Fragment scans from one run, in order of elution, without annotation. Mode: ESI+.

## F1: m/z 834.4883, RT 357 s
above 20% of base peak at m/z 737.504, 738.507.
below 20% at m/z 87.045, 89.060, 131.085, 133.086, 145.101, 169.103, 195.114, 719.489, 733.549, 734.556, 737.373, 739.508, 753.466, 759.529, 771.382, 831.499.

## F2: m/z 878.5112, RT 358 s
above 20% of base peak at m/z 781.529, 782.532.
below 20% at m/z 118.089, 177.114, 266.283, 284.294, 438.297, 439.302, 699.373, 763.527, 764.533, 777.534, 777.576, 778.579, 781.308, 783.534, 803.579, 861.478.

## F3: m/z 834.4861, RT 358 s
above 20% of base peak at m/z 737.501, 738.502.
below 20% at m/z 89.059, 133.086, 177.118, 254.165, 266.278, 279.211, 438.299, 459.278, 531.303, 719.499, 733.555, 734.560, 739.511, 740.510, 759.540, 831.517.

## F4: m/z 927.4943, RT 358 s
above 20% of base peak at m/z 826.561, 927.496.
below 20% at m/z 89.058, 133.084, 177.113, 438.297, 807.540, 825.496, 825.552, 827.565, 828.563, 847.605, 848.604, 865.435, 867.415, 867.447, 923.405, 925.431.

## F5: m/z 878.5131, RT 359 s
above 20% of base peak at m/z 781.528, 782.531.
below 20% at m/z 89.059, 90.067, 131.068, 133.087, 133.102, 177.111, 189.044, 438.301, 763.519, 764.513, 777.614, 778.582, 782.458, 783.536, 784.512, 861.492.

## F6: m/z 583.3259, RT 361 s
above 20% of base peak at m/z 89.060, 155.009, 341.306, 501.375, 534.339, 534.839, 535.345, 583.320.
below 20% at m/z 166.091, 221.134, 342.307, 421.277, 531.861, 532.361, 532.869, 542.893, 581.299, 581.367.

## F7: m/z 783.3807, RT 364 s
above 20% of base peak at m/z 779.414, 780.429, 781.400, 783.381.
below 20% at m/z 87.043, 89.057, 133.085, 147.081, 423.249, 481.292, 541.305, 543.314, 603.312, 604.320, 721.388, 722.379, 723.366, 724.365.

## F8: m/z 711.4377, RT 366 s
above 20% of base peak at m/z 89.061, 133.085, 166.091, 247.204, 589.298, 649.317, 709.339, 709.453, 709.781, 711.429.
below 20% at m/z 102.068, 121.063, 177.113, 221.136, 289.196, 451.237, 650.325, 703.771.

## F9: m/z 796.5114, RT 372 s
above 20% of base peak at m/z 793.476, 793.980, 796.512.
below 20% at m/z 89.059, 133.086, 177.112, 221.136, 227.199, 228.203, 291.233, 595.328, 792.559, 794.481, 794.985.

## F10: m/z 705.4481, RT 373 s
above 20% of base peak at m/z 227.200, 702.501.
below 20% at m/z 87.044, 89.059, 121.065, 133.086, 177.112, 221.138, 228.204, 247.204, 265.165, 291.231, 685.474, 686.481, 702.946, 703.448, 703.502, 703.947.

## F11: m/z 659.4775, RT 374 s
above 20% of base peak at m/z 227.200, 659.478.
below 20% at m/z 87.044, 89.059, 133.086, 177.111, 199.124, 221.139, 228.204, 229.208, 243.151, 265.163, 291.231, 463.253, 641.447, 642.450, 656.441, 656.943.

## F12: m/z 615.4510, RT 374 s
above 20% of base peak at m/z 227.200.
below 20% at m/z 89.060, 121.064, 133.085, 177.112, 221.138, 228.204, 229.208, 271.225, 291.230, 419.225, 597.421, 598.426, 599.434, 615.450.

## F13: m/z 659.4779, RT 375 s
above 20% of base peak at m/z 227.200.
below 20% at m/z 89.059, 133.085, 177.112, 221.138, 228.204, 229.207, 247.205, 265.162, 291.230, 463.253, 641.447, 642.450, 659.476.

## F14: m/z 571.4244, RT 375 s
above 20% of base peak at m/z 227.200.
below 20% at m/z 89.060, 133.085, 177.111, 221.136, 228.203, 229.207, 375.202, 553.396, 554.396, 571.425.

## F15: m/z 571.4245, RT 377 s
above 20% of base peak at m/z 227.200.
below 20% at m/z 89.060, 133.086, 177.111, 221.137, 228.204, 229.207, 375.199, 553.395, 554.397, 571.425.

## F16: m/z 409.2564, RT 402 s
above 20% of base peak at m/z 409.256.
below 20% at m/z 87.046, 93.071, 123.112, 130.085, 155.005, 231.215, 235.131, 261.226, 267.231, 271.247, 284.113, 287.202, 289.212, 293.259, 307.267, 349.235, 407.279.

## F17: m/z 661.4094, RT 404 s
above 20% of base peak at m/z 661.416.
below 20% at m/z 89.059, 121.101, 131.069, 133.084, 177.115, 201.115, 227.200, 285.256, 286.266, 405.305, 523.364, 525.340, 543.329, 545.309, 605.367, 658.044, 658.413.

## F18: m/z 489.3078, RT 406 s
above 20% of base peak at m/z 255.231, 487.362, 489.306.
below 20% at m/z 89.057, 95.085, 133.085, 135.115, 151.143, 163.152, 177.109, 211.202, 233.225, 251.228, 256.238, 291.266, 307.268, 413.291, 433.295.

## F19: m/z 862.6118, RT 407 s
above 20% of base peak at m/z 255.232, 862.614.
below 20% at m/z 89.060, 133.083, 177.113, 255.185, 256.236, 257.231, 265.166, 284.309, 299.251, 465.249, 480.271, 560.193, 668.707, 801.427, 845.588, 858.530.

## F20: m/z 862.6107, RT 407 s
above 20% of base peak at m/z 255.231, 862.607.
below 20% at m/z 87.044, 89.059, 133.084, 174.139, 175.105, 177.111, 219.123, 256.234, 257.242, 315.171, 357.274, 640.361, 803.400, 845.577, 859.522, 861.073.

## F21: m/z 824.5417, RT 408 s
above 20% of base peak at m/z 824.543.
below 20% at m/z 145.102, 177.109, 247.206, 255.232, 256.237, 523.299, 595.330, 596.352, 763.384, 820.601, 821.525, 821.593, 822.544.

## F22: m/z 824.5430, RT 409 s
above 20% of base peak at m/z 824.545.
below 20% at m/z 89.062, 255.232, 256.239, 595.326, 820.591, 821.500, 821.526.

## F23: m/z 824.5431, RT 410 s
above 20% of base peak at m/z 824.544.
below 20% at m/z 89.059, 227.205, 255.231, 256.236, 595.331, 821.487, 821.596.

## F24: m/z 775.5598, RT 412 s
above 20% of base peak at m/z 255.231.
below 20% at m/z 89.060, 131.079, 133.085, 134.087, 177.110, 221.139, 253.221, 256.235, 257.238, 299.261, 551.305, 757.532, 758.531, 772.446, 773.132, 775.562.

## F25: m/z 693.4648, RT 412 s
above 20% of base peak at m/z 691.460.
below 20% at m/z 463.253, 693.466.

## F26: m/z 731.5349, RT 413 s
above 20% of base peak at m/z 255.231.
below 20% at m/z 89.059, 117.093, 133.086, 157.100, 177.111, 178.121, 241.195, 256.234, 387.305, 431.320, 507.277, 671.403, 713.503, 714.516, 728.518, 731.536.

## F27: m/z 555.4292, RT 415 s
above 20% of base peak at m/z 255.231.
below 20% at m/z 89.059, 133.085, 256.235, 257.236, 331.173, 493.311, 537.397, 538.402, 539.411, 553.336, 555.431.

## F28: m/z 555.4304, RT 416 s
above 20% of base peak at m/z 255.231.
below 20% at m/z 89.060, 133.086, 177.108, 256.235, 257.235, 537.399, 538.402, 553.337, 555.427.

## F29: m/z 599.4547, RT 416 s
above 20% of base peak at m/z 255.232.
below 20% at m/z 89.060, 133.086, 177.112, 256.235, 257.237, 375.197, 387.315, 581.424, 582.424, 583.428, 599.455.

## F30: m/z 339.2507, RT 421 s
above 20% of base peak at m/z 339.250.
below 20% at m/z 83.090, 86.097, 107.084, 109.100, 125.097, 202.078, 279.229, 281.245, 319.230, 324.322, 337.201, 337.324.

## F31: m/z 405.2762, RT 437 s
above 20% of base peak at m/z 155.008.
below 20% at m/z 97.098, 98.982, 111.116, 118.080, 139.146, 153.165, 155.035, 167.006, 195.120, 209.102, 212.199, 281.243, 298.250, 300.863, 363.167, 366.952, 403.281.

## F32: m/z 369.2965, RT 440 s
above 20% of base peak at m/z 369.300.
below 20% at m/z 86.097, 103.121, 104.070, 121.104, 193.163, 205.104, 213.165, 225.096, 231.215, 270.992, 350.138, 351.353, 367.249, 367.339, 367.365.

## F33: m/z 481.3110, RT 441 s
above 20% of base peak at m/z 133.085, 283.263, 284.266, 481.306.
below 20% at m/z 87.048, 89.060, 102.070, 124.082, 155.099, 171.139, 177.114, 221.138, 239.237, 285.272, 299.233, 397.248, 479.286, 479.332.

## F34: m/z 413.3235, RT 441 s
above 20% of base peak at m/z 413.326.
below 20% at m/z 83.085, 93.067, 111.117, 119.086, 121.101, 135.075, 137.133, 150.051, 152.060, 169.157, 273.260, 274.027, 294.280, 307.263, 308.205, 308.265, 356.297.

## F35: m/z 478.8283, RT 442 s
above 20% of base peak at m/z 283.263, 284.269.
below 20% at m/z 85.102, 89.060, 98.983, 102.067, 111.122, 133.085, 134.091, 146.091, 177.112, 207.182, 221.142, 239.233, 240.199, 254.144, 289.172, 460.302.

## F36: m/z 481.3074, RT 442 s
above 20% of base peak at m/z 283.264, 481.306.
below 20% at m/z 80.055, 89.059, 133.085, 166.090, 171.141, 177.111, 178.113, 221.134, 239.240, 284.265, 307.214, 351.250, 478.308, 478.797, 479.295, 479.342.

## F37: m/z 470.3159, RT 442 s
above 20% of base peak at m/z 283.262, 284.268, 470.315.
below 20% at m/z 133.084, 151.148, 171.150, 186.864, 188.104, 232.128, 239.240, 283.213, 322.308, 377.208, 415.333, 421.245, 431.339, 438.242, 455.341.

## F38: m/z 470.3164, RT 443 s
above 20% of base peak at m/z 159.092, 188.073, 205.096, 283.261, 470.320.
below 20% at m/z 95.074, 95.087, 135.118, 144.078, 146.056, 160.093, 170.068, 177.115, 177.169, 284.264, 352.212, 424.336, 444.419.

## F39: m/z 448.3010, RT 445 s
above 20% of base peak at m/z 85.103, 98.984, 155.009, 171.140, 283.263, 284.264.
below 20% at m/z 80.974, 136.077, 137.129, 177.110, 182.079, 183.081, 183.172, 201.176, 221.222, 325.197, 332.269, 401.213.

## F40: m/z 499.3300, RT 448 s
above 20% of base peak at m/z 499.326.
below 20% at m/z 95.088, 135.119, 149.130, 171.138, 177.117, 178.114, 251.189, 256.264, 271.034, 321.289, 337.311, 344.267, 348.780, 440.304, 441.318, 496.475, 497.342.

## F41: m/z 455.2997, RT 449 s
above 20% of base peak at m/z 455.299.
below 20% at m/z 85.103, 107.087, 120.079, 123.121, 144.099, 149.126, 171.139, 173.014, 188.151, 197.958, 207.132, 255.232, 270.110, 327.346, 331.239, 413.089, 453.297.

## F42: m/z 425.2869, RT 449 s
above 20% of base peak at m/z 425.289.
below 20% at m/z 75.045, 85.028, 147.119, 153.088, 155.009, 190.099, 225.160, 229.049, 235.203, 283.267, 287.226, 297.980, 322.308, 361.330, 369.306, 408.083, 423.224.

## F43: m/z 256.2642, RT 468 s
above 20% of base peak at m/z 81.070, 85.064, 126.120, 127.977, 198.074, 238.251, 239.145.

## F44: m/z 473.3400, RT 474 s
above 20% of base peak at m/z 311.294.
below 20% at m/z 89.061, 102.067, 123.117, 133.084, 143.104, 171.139, 172.141, 177.115, 199.121, 199.167, 227.204, 263.147, 312.294, 313.305, 330.126, 470.345, 471.330.

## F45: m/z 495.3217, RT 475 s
above 20% of base peak at m/z 89.059, 311.294, 312.296, 495.322.
below 20% at m/z 81.071, 85.102, 87.042, 117.092, 133.085, 171.140, 177.115, 199.168, 227.200, 267.269, 311.214, 312.265, 313.305, 493.344.

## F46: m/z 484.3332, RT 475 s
above 20% of base peak at m/z 311.294.
below 20% at m/z 83.086, 89.058, 117.090, 137.130, 144.078, 177.113, 188.106, 210.118, 254.139, 256.757, 267.266, 312.298, 313.300, 333.184, 481.265, 481.342, 482.342.

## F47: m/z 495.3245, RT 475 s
above 20% of base peak at m/z 311.295, 495.321.
below 20% at m/z 89.058, 102.066, 133.084, 134.091, 143.105, 155.008, 175.094, 177.112, 199.131, 221.142, 267.263, 309.194, 312.296, 317.321, 484.340, 493.345.

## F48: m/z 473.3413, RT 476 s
above 20% of base peak at m/z 133.085, 311.293, 312.297.
below 20% at m/z 89.059, 98.983, 101.092, 109.102, 117.091, 133.053, 177.080, 177.113, 177.167, 243.150, 267.271, 275.277, 309.189, 313.299, 471.332.

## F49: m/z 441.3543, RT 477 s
above 20% of base peak at m/z 441.352.
below 20% at m/z 83.087, 85.098, 96.087, 97.100, 160.884, 177.080, 210.108, 249.257, 264.277, 298.211, 311.297, 312.280, 313.288, 321.322, 383.324, 421.361, 439.514.

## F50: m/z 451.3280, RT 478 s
above 20% of base peak at m/z 133.084, 177.112, 311.297, 312.303.
below 20% at m/z 83.087, 89.054, 98.982, 102.069, 137.095, 155.010, 155.101, 184.172, 221.137, 265.156, 318.198, 433.331, 449.194, 451.325.

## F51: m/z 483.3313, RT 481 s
above 20% of base peak at m/z 84.087, 87.041, 97.103, 104.109, 112.117, 149.129, 181.805, 200.010, 247.231, 283.254, 297.155, 311.305, 332.089, 334.207, 432.259, 439.847, 481.291, 481.352.

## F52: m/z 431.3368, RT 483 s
above 20% of base peak at m/z 120.081, 166.086, 311.295.
below 20% at m/z 83.086, 85.029, 98.984, 119.073, 155.009, 165.078, 167.092, 171.135, 228.993, 311.210, 312.301, 313.294, 365.723, 414.360, 429.275.

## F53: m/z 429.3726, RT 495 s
above 20% of base peak at m/z 165.089, 177.089, 427.301, 429.377.
below 20% at m/z 129.068, 130.075, 149.097, 151.021, 161.128, 164.110, 191.097, 194.168, 215.147, 227.212, 257.222, 311.292, 411.372, 427.259.

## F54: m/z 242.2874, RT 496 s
above 20% of base peak at m/z 85.102, 86.105, 130.169, 155.175, 169.084.

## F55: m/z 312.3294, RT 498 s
above 20% of base peak at m/z 312.325.
below 20% at m/z 75.025, 99.063, 113.134, 130.120, 167.079, 179.067, 186.186, 228.964, 239.112, 294.278.

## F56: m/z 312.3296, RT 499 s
above 20% of base peak at m/z 312.329.
below 20% at m/z 81.070, 83.083, 85.101, 254.094, 270.278, 293.207, 295.113, 310.310.

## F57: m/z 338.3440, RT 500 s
above 20% of base peak at m/z 338.339.
below 20% at m/z 83.084, 93.069, 97.100, 107.086, 111.119, 135.117, 154.156, 181.183, 221.227, 223.204, 223.242, 254.245, 298.306, 303.309, 319.187, 321.324, 322.316.

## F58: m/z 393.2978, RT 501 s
above 20% of base peak at m/z 109.100, 149.022, 393.295.
below 20% at m/z 77.005, 95.083, 101.056, 110.104, 123.118, 179.178, 195.128, 223.065, 224.124, 271.859, 285.023, 303.047, 377.320, 391.155, 391.362.

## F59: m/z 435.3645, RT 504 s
above 20% of base peak at m/z 98.983, 433.294.
below 20% at m/z 109.099, 129.070, 133.099, 155.012, 178.164, 190.900, 192.185, 198.991, 208.120, 267.173, 268.169, 287.060, 294.256, 314.278, 399.410, 427.128.

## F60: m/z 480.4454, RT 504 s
above 20% of base peak at m/z 250.252, 262.256, 263.258, 462.438, 463.445.
below 20% at m/z 75.042, 98.985, 109.101, 116.997, 123.118, 132.100, 147.102, 227.201, 263.207, 280.264, 462.342, 463.069, 463.358.

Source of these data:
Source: Homo sapiens
MS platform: maXis
Study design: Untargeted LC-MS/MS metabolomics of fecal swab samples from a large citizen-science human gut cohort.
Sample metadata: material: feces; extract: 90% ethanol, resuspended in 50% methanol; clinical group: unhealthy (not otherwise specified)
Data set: AmericanGut3K dataset
